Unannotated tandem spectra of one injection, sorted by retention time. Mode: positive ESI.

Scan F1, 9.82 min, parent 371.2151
354.267 67
354.237 91
353.218 75
351.234 64
343.237 196
313.226 66
285.998 196
243.988 67
240.197 93
229.091 137
225.202 246
224.198 999
223.184 157
222.183 448
214.162 72
212.125 93
210.084 71
204.175 106
201.098 156
132.041 344
112.073 300
107.081 74

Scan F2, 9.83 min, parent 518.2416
515.416 49
353.218 154
257.171 211
256.167 999
246.090 57
245.090 284
228.169 57
226.105 50
225.099 281
222.184 96
202.082 64
200.104 79
199.084 83
186.091 116
172.072 82
159.066 68
158.058 547
146.057 87
134.058 61
132.042 66
130.064 56
123.116 77

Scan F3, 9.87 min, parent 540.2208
462.286 43
427.196 67
407.239 45
406.211 114
405.217 67
392.202 255
392.029 49
391.197 999
389.208 52
352.697 71
339.243 43
339.135 47
338.727 57
293.130 55
290.151 54
279.148 66
278.143 75
265.105 56
223.186 44
208.080 44
172.098 45
143.954 42

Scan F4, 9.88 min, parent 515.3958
353.219 167
257.168 63
256.167 999
245.089 279
234.183 31
228.175 39
227.078 40
225.100 278
224.197 56
222.184 81
209.104 38
202.085 55
200.105 69
199.085 106
186.088 125
172.073 76
160.075 31
158.058 675
146.057 82
132.043 60
130.064 65
123.116 72

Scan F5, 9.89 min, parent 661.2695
543.263 61
542.257 271
525.252 85
524.250 101
467.220 93
453.210 132
440.200 57
439.193 173
406.217 73
391.223 56
390.219 164
389.214 999
368.158 73
361.220 139
361.184 201
346.207 177
318.174 63
313.100 80
290.146 112
276.131 208
262.115 63
159.028 219

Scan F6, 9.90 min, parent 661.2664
543.258 61
542.256 216
525.251 46
524.244 75
467.226 69
453.209 143
440.197 70
439.193 264
390.216 202
389.215 999
368.156 46
361.217 110
361.184 164
346.209 145
318.177 64
304.163 53
290.146 139
276.129 143
233.124 51
205.092 46
191.078 59
159.027 180

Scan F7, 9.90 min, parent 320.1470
318.226 176
302.150 137
235.120 71
219.076 65
203.051 105
202.047 599
201.118 136
201.058 110
185.127 77
183.109 97
175.122 68
174.053 87
168.098 99
166.087 120
165.101 148
165.065 84
138.091 85
137.108 72
137.044 567
136.060 220
120.042 999
119.033 493

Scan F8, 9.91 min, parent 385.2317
383.268 93
367.235 95
357.253 233
339.241 98
254.210 143
239.220 163
238.215 999
237.203 245
236.199 977
234.187 118
230.104 96
225.034 113
220.203 208
201.099 311
196.205 134
189.099 113
188.082 110
145.096 140
132.042 514
126.086 88
120.043 111
112.075 343

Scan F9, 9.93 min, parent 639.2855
637.403 69
440.207 85
439.192 392
403.176 80
321.160 228
320.158 999
302.152 163
284.144 59
258.162 71
203.052 178
202.047 734
201.124 233
201.066 142
183.112 97
175.119 52
168.099 53
167.115 88
166.086 52
165.104 64
120.043 240
102.086 63
100.039 88

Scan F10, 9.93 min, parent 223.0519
221.210 186
211.006 52
210.004 71
209.009 596
208.029 237
207.108 34
207.031 999
204.170 43
200.933 31
196.977 25
196.941 29
194.991 51
192.989 30
192.001 212
190.997 834
189.016 37
174.127 53
169.033 32
162.968 56
151.018 45
145.101 29
120.044 36

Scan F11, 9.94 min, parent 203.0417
188.051 80
187.054 250
186.048 999
185.039 662
184.031 59
175.092 66
171.029 58
161.130 42
155.971 42
145.101 43
126.011 112
125.002 86
120.078 58
119.076 81
118.063 149
115.950 41
109.007 68
107.070 69
106.064 69
97.010 119
96.086 55
95.067 52

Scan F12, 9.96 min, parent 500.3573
483.345 64
483.246 230
482.245 743
465.249 89
454.262 59
370.117 164
357.112 129
353.219 71
352.207 80
337.185 82
323.170 88
310.160 60
309.158 158
296.216 55
279.114 96
267.116 54
265.131 65
254.096 137
253.094 999
240.090 164
132.041 58
117.090 193

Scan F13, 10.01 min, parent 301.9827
257.987 55
256.993 80
255.990 703
240.965 43
239.960 24
223.995 44
223.009 160
222.001 999
212.233 103
212.016 70
210.990 40
210.001 261
208.995 352
207.985 144
194.007 31
190.028 43
180.994 62
179.992 98
167.992 72
164.013 88
152.979 73
136.058 34

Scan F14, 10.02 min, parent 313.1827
272.162 290
271.151 517
253.173 369
252.179 999
226.155 446
225.037 412
223.148 351
223.064 409
218.190 300
213.096 245
208.204 349
207.027 282
197.085 338
161.094 284
157.098 286
151.109 243
122.060 320
120.076 326
120.043 243
112.019 326
110.096 426
97.090 272

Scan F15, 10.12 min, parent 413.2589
383.271 691
375.209 842
355.131 704
322.120 672
290.240 660
285.194 929
284.193 691
281.191 804
279.194 999
278.205 936
248.105 666
229.138 641
224.186 641
222.224 735
207.191 741
173.138 691
166.117 754
146.021 741
136.062 905
129.057 773
123.073 704
109.084 722

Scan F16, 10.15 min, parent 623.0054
559.019 51
558.015 293
541.007 136
540.006 999
478.989 54
477.988 399
475.991 221
457.983 87
455.985 209
415.971 125
413.976 153
393.970 157
373.961 89
353.959 48
352.948 44
351.960 79
333.948 49
331.951 163
291.940 70
290.924 67
289.943 53
269.933 53

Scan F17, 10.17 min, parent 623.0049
558.015 339
541.010 160
540.004 999
478.985 58
477.989 426
475.991 251
457.990 70
455.986 223
415.971 175
413.974 148
393.965 218
373.965 70
351.957 76
333.950 46
331.951 121
309.950 56
291.935 61
290.930 53
289.941 109
287.944 46
269.932 58
248.981 54

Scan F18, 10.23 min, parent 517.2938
499.307 246
380.260 223
357.246 200
356.247 707
353.260 193
340.255 343
339.244 424
310.109 203
301.073 413
280.112 548
279.091 811
274.154 615
257.126 314
256.145 518
225.101 264
224.201 320
222.183 999
219.113 262
208.206 232
179.079 187
167.064 182
132.041 406

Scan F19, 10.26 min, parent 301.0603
282.179 24
257.987 31
256.991 155
255.990 999
241.976 25
240.967 496
239.954 57
222.002 41
217.167 23
212.974 52
212.022 63
210.004 68
207.985 73
196.993 29
180.997 27
179.994 75
158.071 21
156.079 21
149.062 26
144.082 23
135.117 33
111.079 31

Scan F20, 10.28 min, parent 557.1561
537.409 46
486.218 25
464.294 30
437.752 25
411.222 32
357.214 31
351.206 31
313.105 35
302.996 27
301.997 38
301.072 129
286.106 25
280.091 188
279.090 999
277.179 32
277.138 51
255.986 42
222.218 31
206.997 25
201.042 46
148.035 30
120.040 27

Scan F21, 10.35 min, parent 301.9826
284.019 70
269.211 86
268.997 70
257.983 201
257.001 95
255.990 999
255.105 78
242.960 102
241.972 95
240.967 380
225.104 81
222.001 169
212.015 126
209.996 115
207.980 129
190.116 78
179.988 97
164.018 77
148.042 95
136.023 86
110.069 77
107.084 67

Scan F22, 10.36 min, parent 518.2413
500.255 77
371.232 270
369.235 74
353.225 202
351.238 195
325.224 151
323.248 98
259.108 68
256.172 105
243.107 146
226.108 110
225.103 385
224.198 174
223.188 305
222.184 999
220.163 98
192.171 87
172.073 205
166.160 80
148.034 96
132.044 268
112.072 107

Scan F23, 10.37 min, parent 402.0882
384.095 42
367.095 48
366.085 166
340.100 38
338.094 172
323.096 224
322.098 999
313.078 95
312.077 400
310.100 121
293.065 30
279.077 48
261.069 47
255.078 34
237.058 40
227.077 31
212.047 32
211.047 61
185.074 50
152.057 58
148.040 32
115.961 28

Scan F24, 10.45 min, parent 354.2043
352.213 79
338.332 66
324.328 224
308.226 82
303.189 81
255.200 70
227.218 199
226.213 999
222.210 73
200.086 104
183.060 270
181.047 61
179.102 60
172.169 95
156.959 59
155.142 364
153.021 61
149.057 59
147.085 72
117.032 59
111.113 66
97.045 59

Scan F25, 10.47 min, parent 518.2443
371.237 408
354.231 158
353.221 294
352.210 130
351.203 320
335.206 217
325.231 95
243.111 178
240.190 103
229.101 188
225.192 100
225.103 102
224.198 423
223.185 180
222.183 999
220.168 204
199.084 349
197.068 93
177.059 110
172.075 200
161.072 95
132.043 352

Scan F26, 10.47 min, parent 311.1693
309.334 135
258.225 75
251.122 67
239.130 70
237.109 193
223.117 83
219.102 67
218.870 97
210.126 173
209.117 999
209.062 67
200.168 85
181.115 72
179.142 73
173.129 84
155.112 67
149.096 76
147.116 69
139.981 73
131.084 68
112.075 144
111.040 127

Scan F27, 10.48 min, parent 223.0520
220.128 123
209.009 950
208.033 169
207.031 999
196.970 144
193.057 131
190.997 759
187.969 139
186.113 138
169.070 133
169.025 113
165.015 134
163.045 126
161.038 120
155.973 135
150.026 134
149.022 265
148.904 127
132.070 117
121.028 156
118.993 125
105.070 165

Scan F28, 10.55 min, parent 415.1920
399.221 72
381.278 109
357.259 65
345.152 73
291.164 65
282.142 73
249.196 74
248.199 119
248.108 65
243.099 65
213.163 68
212.125 73
185.099 69
155.051 68
148.041 65
135.077 296
125.076 65
121.100 160
119.083 999
118.080 64
113.080 64
107.084 134

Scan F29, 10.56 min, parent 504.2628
502.443 139
502.306 208
486.265 231
468.268 275
426.216 123
358.209 132
340.242 401
339.241 999
338.235 130
337.225 261
335.210 139
274.180 125
238.106 238
224.199 280
223.120 160
213.098 320
210.213 130
207.196 322
202.081 196
174.053 178
136.109 202
132.040 220

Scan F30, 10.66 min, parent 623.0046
602.018 44
559.020 42
558.021 312
541.009 138
540.008 999
477.990 289
475.995 230
457.985 55
455.988 218
415.974 134
413.980 121
393.970 169
353.957 50
351.962 80
331.955 70
291.942 40
289.944 46
269.935 62
267.935 43
245.937 49

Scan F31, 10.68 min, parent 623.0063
558.015 327
541.008 167
540.004 999
478.983 62
477.987 394
475.990 232
455.986 217
415.969 182
413.975 142
411.984 40
393.969 231
354.935 40
353.953 65
351.956 77
333.946 52
331.949 147
329.959 44
309.948 41
290.927 60
289.940 72
269.936 44
125.989 77

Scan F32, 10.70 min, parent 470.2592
468.446 39
452.267 114
451.272 47
435.265 44
368.350 53
365.227 42
349.227 175
339.246 164
326.227 153
325.225 999
311.294 70
297.199 40
264.169 64
246.183 72
238.098 41
237.100 83
236.235 40
225.098 53
222.122 43
183.165 38
176.102 41
158.068 37

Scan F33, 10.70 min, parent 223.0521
210.008 254
209.049 70
209.009 464
208.030 162
207.030 999
205.181 97
205.123 118
192.977 70
191.992 77
190.999 745
189.018 82
180.046 68
167.101 74
163.087 70
161.078 71
152.115 112
151.023 78
149.016 75
137.050 83
120.963 92
116.980 70
109.097 69

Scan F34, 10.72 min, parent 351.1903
349.196 126
349.098 70
307.214 80
306.244 74
250.174 57
249.105 85
237.129 66
235.084 156
224.092 220
223.085 999
221.070 130
208.068 75
207.089 91
206.096 64
196.096 135
195.091 850
194.078 61
180.077 81
179.035 90
125.080 62
103.123 65
101.061 60

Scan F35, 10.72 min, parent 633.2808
599.278 157
598.290 509
597.287 999
570.300 366
569.292 786
470.178 162
469.263 436
468.265 658
440.268 317
436.226 161
373.196 164
369.145 179
368.130 404
356.135 322
340.139 236
336.214 467
335.206 509
328.140 234
251.114 350
249.066 383
239.112 170
236.089 180

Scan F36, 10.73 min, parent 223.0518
211.020 156
210.013 297
209.013 514
208.032 349
207.127 117
207.032 838
206.992 180
206.120 123
205.118 628
200.189 149
190.997 999
178.990 136
178.968 143
177.131 367
155.981 149
149.042 130
132.960 120
125.070 129
121.063 410
121.029 179
115.009 167
96.926 156

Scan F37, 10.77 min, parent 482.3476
467.311 262
466.278 537
364.253 222
363.238 999
354.260 197
353.260 612
299.068 199
282.045 181
251.119 288
239.122 179
238.102 273
237.101 643
236.132 163
225.042 187
220.208 148
207.035 158
164.089 154
157.121 817
137.116 152
132.040 205
115.074 347
97.062 142

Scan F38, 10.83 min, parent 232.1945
218.157 53
217.159 68
213.016 67
205.109 67
185.068 57
184.125 53
176.937 52
172.122 54
148.109 89
144.055 72
141.101 74
134.093 105
132.080 106
131.089 53
125.067 56
120.075 293
119.070 327
118.063 999
117.061 59
106.062 439
105.067 67
97.098 72

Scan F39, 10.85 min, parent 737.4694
733.459 81
561.787 75
518.333 123
484.282 77
425.245 119
408.179 79
407.235 77
406.254 84
391.240 86
354.251 169
353.259 450
351.198 100
339.242 93
284.128 166
284.095 104
283.126 999
261.134 81
239.113 83
186.109 93
175.106 80
174.074 91
118.084 121

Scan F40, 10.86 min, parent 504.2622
487.288 81
469.263 85
357.139 90
356.139 257
351.234 97
349.229 79
340.243 381
339.242 999
337.222 83
329.252 255
313.223 94
311.252 85
258.180 104
243.116 86
225.103 79
210.222 385
208.201 89
207.193 93
201.094 77
186.090 90
147.065 86
136.111 104

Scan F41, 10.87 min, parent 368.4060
353.221 233
339.240 165
324.327 148
323.221 99
293.101 112
239.078 107
236.207 101
226.167 117
224.197 275
222.183 206
201.242 165
200.233 999
198.221 136
184.078 114
160.033 108
158.062 127
144.077 123
137.122 111
132.042 193
124.074 111
112.070 108
110.099 100

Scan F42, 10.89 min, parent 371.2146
369.431 334
368.421 397
353.221 245
329.218 295
311.208 320
238.106 122
225.202 288
225.099 150
224.197 873
223.184 221
222.182 783
206.189 134
204.170 129
202.088 126
197.101 185
197.069 125
196.169 170
193.159 133
158.061 154
146.058 170
132.042 999
124.076 283

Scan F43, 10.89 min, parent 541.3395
538.257 466
523.337 473
499.263 466
486.323 540
485.304 418
391.271 559
355.181 403
352.189 836
351.290 418
351.204 999
341.214 418
340.247 684
339.244 703
337.233 607
329.228 433
254.193 403
245.115 422
210.219 536
160.073 507
130.059 400
115.076 407
105.076 462

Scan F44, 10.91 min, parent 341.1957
332.321 602
328.197 609
326.186 780
323.217 794
307.223 712
280.175 636
256.037 671
242.164 650
241.129 636
231.194 691
222.180 588
213.100 629
209.113 643
193.171 841
178.035 917
168.093 760
150.122 575
145.026 671
137.113 999
123.038 561
109.099 889
101.112 629

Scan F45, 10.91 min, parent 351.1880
331.252 18
325.226 36
285.992 17
245.170 17
239.081 24
235.084 42
227.143 18
227.116 16
225.099 32
225.081 19
224.091 103
223.084 999
222.074 32
221.098 16
221.069 60
207.088 18
206.058 23
196.092 69
195.090 734
194.078 15
183.070 16
168.079 26

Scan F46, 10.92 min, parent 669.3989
667.233 22
666.439 28
635.750 18
622.029 38
353.214 49
352.210 156
351.205 999
350.230 54
349.233 19
349.163 22
347.217 28
343.209 52
342.212 108
341.212 673
337.234 17
326.254 17
299.147 17
236.175 16
223.086 55
222.183 21
174.973 18
124.972 25

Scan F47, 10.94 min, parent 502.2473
467.257 16
466.247 37
373.187 15
358.145 37
357.141 233
356.137 999
352.210 15
339.113 21
329.143 43
328.142 229
327.110 35
312.149 17
273.099 19
272.092 26
264.078 17
263.075 27
235.082 17
225.098 26
224.093 85
223.084 133
213.103 20
132.041 30

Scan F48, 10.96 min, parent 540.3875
523.385 103
393.208 136
378.187 133
353.256 164
337.101 88
254.186 110
253.112 120
235.117 91
233.165 176
223.068 120
216.168 102
215.163 97
201.075 100
175.131 96
158.123 159
157.121 999
153.053 88
148.035 91
123.079 169
117.088 237
115.074 762
99.076 119

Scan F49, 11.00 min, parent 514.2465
496.265 317
478.244 156
468.270 115
466.243 180
450.246 110
398.147 102
394.148 125
381.144 129
380.130 350
369.140 264
368.136 999
357.146 136
356.133 299
349.228 119
339.220 146
338.213 511
335.219 150
251.116 151
238.105 108
227.111 108
225.103 91
222.187 194

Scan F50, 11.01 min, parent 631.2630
629.247 197
628.249 79
568.275 93
567.275 206
487.174 193
486.163 331
485.159 999
483.181 193
466.244 202
459.177 156
458.169 165
457.164 464
414.156 179
395.116 97
394.116 324
357.141 80
356.137 382
355.128 163
354.123 162
328.140 107
326.125 89
325.116 83

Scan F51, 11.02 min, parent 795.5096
653.272 575
481.262 999
363.214 493
339.245 445
117.085 472

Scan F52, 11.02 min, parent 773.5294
771.441 117
755.470 73
753.522 100
654.286 114
653.270 85
621.409 106
542.271 83
506.224 70
481.254 85
480.221 103
402.937 73
383.236 85
381.255 79
333.172 74
317.213 78
269.183 84
233.170 179
193.140 81
175.132 371
157.117 119
117.089 999
99.079 94

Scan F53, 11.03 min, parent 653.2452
651.296 396
617.317 390
572.994 310
534.310 313
506.287 479
506.229 390
493.310 321
485.268 296
482.171 529
481.164 999
429.757 315
425.405 304
407.261 468
365.219 462
363.221 382
356.129 315
349.104 318
339.229 302
337.237 440
322.138 434
133.083 332
121.101 346

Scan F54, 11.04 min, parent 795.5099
793.514 470
792.593 488
648.403 532
483.262 857
468.263 525
443.281 467
423.230 999
356.142 519
353.268 439
340.239 598
339.233 460
338.204 491
333.208 484
265.150 563
162.104 495
117.085 619

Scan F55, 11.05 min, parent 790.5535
626.304 160
625.300 169
624.306 116
519.324 120
518.269 98
488.288 95
483.265 123
444.279 255
443.273 183
356.147 143
339.240 258
333.196 108
332.197 87
291.215 177
287.158 100
239.119 216
233.173 476
208.194 89
176.134 125
175.131 514
117.088 999
115.073 141

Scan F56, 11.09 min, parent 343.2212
326.228 280
325.224 999
297.231 183
250.178 55
240.119 118
232.170 123
227.114 141
226.158 112
226.106 65
215.118 103
196.203 314
194.189 106
193.183 116
175.120 108
156.077 82
150.128 54
148.041 49
146.060 60
144.074 53
137.119 62
136.110 146
110.094 54

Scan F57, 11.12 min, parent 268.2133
246.084 11
227.217 205
226.214 999
226.136 17
225.158 52
210.216 27
209.209 148
209.168 11
208.242 15
208.204 855
180.173 24
176.161 10
167.114 16
154.082 11
133.099 12
112.073 14
109.098 26
107.085 35
100.073 12
99.071 11
98.982 209
96.077 26

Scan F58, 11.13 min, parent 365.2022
363.249 434
339.218 368
321.204 288
277.220 361
248.030 336
234.128 999
227.078 284
213.059 368
211.108 303
196.107 288
196.088 445
182.085 328
176.068 387
159.058 525
146.056 533
136.017 390
130.064 387
126.036 281
125.027 299
124.016 427
112.012 288
111.115 328

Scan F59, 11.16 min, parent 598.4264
596.347 58
582.428 53
447.340 74
367.270 45
365.218 134
343.246 96
339.248 62
309.228 44
291.203 54
273.201 49
251.184 74
233.178 65
215.160 250
175.132 71
158.126 93
157.120 999
136.061 75
117.091 144
115.073 216
101.093 55
99.079 203
97.063 57

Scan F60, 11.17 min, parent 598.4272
581.433 47
438.311 39
395.235 40
368.242 38
353.255 41
345.210 73
343.233 76
331.243 52
319.227 66
309.222 54
273.206 64
216.169 39
215.157 108
183.102 40
175.133 51
158.124 204
157.120 999
117.090 109
116.075 48
115.074 337
101.089 42
99.079 106

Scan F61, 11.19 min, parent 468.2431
441.262 215
440.269 999
423.241 131
411.260 253
365.262 124
355.231 109
335.211 135
329.134 127
328.144 601
309.197 138
301.121 113
300.147 339
251.119 279
239.117 432
237.101 159
235.085 141
232.171 183
211.118 262
206.184 236
202.086 109
199.079 153
162.094 178

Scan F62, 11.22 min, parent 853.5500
849.650 242
518.336 272
518.269 233
485.242 509
484.296 791
483.282 271
482.215 230
469.274 285
468.261 230
466.283 465
402.163 318
365.232 245
353.254 281
351.245 999
319.213 249
268.169 436
200.125 298
199.119 864
185.993 226
133.085 269
118.095 272
117.088 345

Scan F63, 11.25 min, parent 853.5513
851.555 401
851.392 198
631.237 196
628.364 220
569.382 217
554.303 193
540.253 670
538.247 203
518.337 457
403.177 274
402.165 999
385.245 291
369.200 201
365.216 371
354.264 254
283.126 279
246.144 229
236.198 246
170.024 256
153.120 207
119.955 246
117.089 579

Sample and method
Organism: Pseudoalteromonas sp.
Mass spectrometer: maXis
Sample: treatment: monoculture (no partner); medium: M1 agar; extract: ethyl acetate; strain: CO133X
Dataset: Pseudoalteromonas sp. genome mining.
